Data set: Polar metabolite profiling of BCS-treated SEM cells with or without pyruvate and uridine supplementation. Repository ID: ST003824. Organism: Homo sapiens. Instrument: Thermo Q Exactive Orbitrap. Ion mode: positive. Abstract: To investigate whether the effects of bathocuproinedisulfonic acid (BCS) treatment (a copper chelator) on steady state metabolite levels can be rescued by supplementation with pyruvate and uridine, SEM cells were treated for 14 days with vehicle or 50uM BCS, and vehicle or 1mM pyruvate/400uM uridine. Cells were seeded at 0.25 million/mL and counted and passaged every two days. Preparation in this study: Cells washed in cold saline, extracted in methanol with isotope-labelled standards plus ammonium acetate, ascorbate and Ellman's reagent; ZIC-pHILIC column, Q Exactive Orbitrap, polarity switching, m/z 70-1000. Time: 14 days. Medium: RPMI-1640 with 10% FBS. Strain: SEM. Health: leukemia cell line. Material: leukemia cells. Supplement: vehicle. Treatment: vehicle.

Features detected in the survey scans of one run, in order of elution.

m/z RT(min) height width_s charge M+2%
199.132 4.16 3.6e4 7 - -
165.091 4.16 3.5e4 20 - -
74.060 4.19 2.1e5 16 - -
258.079 4.19 1.4e5 51 - -
450.971 4.19 8.3e4 51 - -
414.049 4.19 7.2e4 15 - -
335.104 4.21 2.6e5 51 1 -
114.055 4.21 7.5e4 12 - -
537.165 4.21 5.1e4 107 - -
203.061 4.21 4.7e4 45 - -
814.966 4.21 4.6e4 10 - -
267.083 4.21 4.6e4 10 - -
136.021 4.24 1.9e5 13 - -
343.112 4.24 8.8e4 13 - -
818.921 4.24 3.9e4 7 - -
128.107 4.24 3.7e4 25 - -
125.096 4.26 5.4e4 6 - -
158.190 4.29 1.8e5 23 - -
449.979 4.29 1.3e5 34 - -
684.195 4.29 6.4e4 28 - -
446.219 4.29 6.3e4 10 - -
81.044 4.29 4.9e4 34 - -
461.204 4.29 4.6e4 12 - -
197.153 4.29 3.5e4 10 - -
265.179 4.29 3.5e4 16 - -
365.990 4.31 1.1e5 16 - -
414.232 4.31 6.8e4 13 - -
434.331 4.31 4.8e4 15 - -
281.138 4.31 4.4e4 16 - -
369.000 4.33 1.2e5 60 - -
413.780 4.33 1.2e5 22 - -
211.096 4.33 5.1e4 56 - -
137.058 4.36 4.0e5 7 - -
355.004 4.36 8.5e4 12 - -
90.107 4.36 7.1e4 13 - -
337.002 4.36 6.1e4 6 - -
758.211 4.36 6.0e4 163 - -
185.164 4.36 5.7e4 10 - -
291.252 4.36 3.9e4 12 - -
172.141 4.36 3.7e4 28 - -
